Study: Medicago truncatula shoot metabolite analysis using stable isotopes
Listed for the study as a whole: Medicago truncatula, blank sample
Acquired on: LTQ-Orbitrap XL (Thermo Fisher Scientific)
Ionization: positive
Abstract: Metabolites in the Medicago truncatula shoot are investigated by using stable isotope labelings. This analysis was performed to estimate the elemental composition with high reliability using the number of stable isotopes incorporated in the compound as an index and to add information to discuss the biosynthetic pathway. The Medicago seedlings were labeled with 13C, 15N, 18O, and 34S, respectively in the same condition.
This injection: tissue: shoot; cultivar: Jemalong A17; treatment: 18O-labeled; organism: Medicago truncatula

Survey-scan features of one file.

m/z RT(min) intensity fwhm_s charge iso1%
195.088 8.74 6.2e5 63 - -
167.013 8.81 1.6e5 162 - -
158.003 8.85 1.5e5 144 - -
133.061 8.99 6.1e5 28 - -
125.986 9.10 3.7e5 19 - -
352.340 9.13 2.1e5 309 - -
131.129 9.24 1.1e5 15 - -
133.061 9.35 5.1e5 9 - -
113.133 9.46 1.6e5 461 - -
150.058 9.50 2.2e5 25 - -
130.098 9.58 4.9e5 9 - -
195.088 9.65 5.1e5 19 - -
171.992 9.65 1.3e5 180 - -
125.986 9.69 3.7e5 17 - -
112.087 9.69 2.0e5 15 1 6
150.078 9.72 4.0e5 6 1 12
146.092 9.76 2.8e5 8 - -
186.956 9.76 1.0e5 167 - -
125.986 9.82 3.6e5 35 - -
189.124 9.82 2.2e5 9 - -
153.128 9.82 1.4e5 287 - -
179.070 9.82 1.1e5 223 1 13
130.965 9.85 1.3e5 59 - -
136.061 9.85 1.3e5 7 - -
303.203 9.88 6.1e5 7 1 15
330.140 9.88 3.4e5 5 - -
335.095 9.88 1.6e5 7 - -
403.135 9.88 1.4e5 7 - -
295.103 9.88 1.1e5 7 - -
308.091 9.90 6.7e5 5 - -
269.123 9.90 6.3e5 7 - -
664.117 9.90 5.7e5 5 - -
217.130 9.90 5.6e5 7 - -
310.096 9.90 5.5e5 7 - -
151.062 9.90 4.2e5 7 - -
291.105 9.90 4.2e5 7 1 7
152.063 9.90 4.1e5 7 - -
104.053 9.90 3.5e5 7 1 4
152.054 9.90 3.1e5 7 - -
356.119 9.90 2.9e5 7 - -
288.108 9.90 2.2e5 5 - -
145.050 9.90 2.2e5 30 - -
219.087 9.90 2.1e5 5 - -
495.169 9.90 2.1e5 5 - -
135.065 9.90 2.1e5 9 - -
107.070 9.90 2.0e5 9 - -
224.095 9.90 1.8e5 7 - -
371.114 9.90 1.8e5 5 - -
344.134 9.90 1.8e5 5 - -
188.092 9.90 1.5e5 7 - -
158.539 9.90 1.2e5 7 - -
131.070 9.90 1.2e5 9 - -
177.040 9.90 1.2e5 7 - -
296.134 9.90 1.0e5 5 - -
321.116 9.93 4.8e5 7 - -
299.134 9.93 3.5e5 7 - -
282.155 9.93 3.1e5 11 1 13
275.053 9.93 2.3e5 7 - -
137.081 9.93 2.0e5 7 - -
332.562 9.93 1.8e5 5 - -
101.060 9.93 1.8e5 9 - -
195.088 9.96 4.6e5 19 - -
343.198 9.96 1.4e5 15 1 20
124.039 9.96 1.3e5 8 - -
314.091 10.00 1.1e5 41 2 22
315.093 10.03 1.1e5 35 2 22
210.061 10.13 7.2e5 20 1 7
215.016 10.13 7.0e5 16 1 8
193.034 10.13 2.0e5 16 1 5
283.114 10.13 1.6e5 14 1 9
145.513 10.13 1.2e5 18 - -
133.061 10.17 5.1e5 25 - -
195.088 10.17 4.7e5 16 - -
220.042 10.17 1.2e5 19 2 14
282.120 10.17 1.0e5 19 1 12
144.541 10.20 2.0e5 18 - -
224.065 10.20 1.6e5 16 1 11
436.343 10.34 2.8e5 87 1 31
163.060 10.49 4.7e5 21 - -
131.129 10.49 1.2e5 9 - -
153.547 10.52 4.1e5 27 - -
144.542 10.52 3.4e5 19 - -
145.050 10.52 2.7e5 15 - -
162.076 10.62 4.3e5 12 1 7
184.058 10.62 1.8e5 20 1 6
144.542 10.69 4.5e5 10 - -
284.171 10.72 2.2e5 19 1 13
347.128 10.75 1.7e5 17 2 26
243.081 10.75 1.3e5 19 2 19
277.069 10.75 1.2e5 21 1 10
144.542 10.82 5.3e5 9 - -
312.129 10.82 2.8e5 13 1 16
317.085 10.82 1.4e5 15 1 14
256.130 10.88 2.1e5 15 1 15
388.136 10.91 2.2e5 85 - -
227.064 10.91 2.0e5 14 1 10
434.161 10.91 1.1e5 13 2 44
144.542 10.97 5.1e5 17 1 7
217.130 11.00 1.6e5 13 - -
171.149 11.03 6.0e5 66 1 10
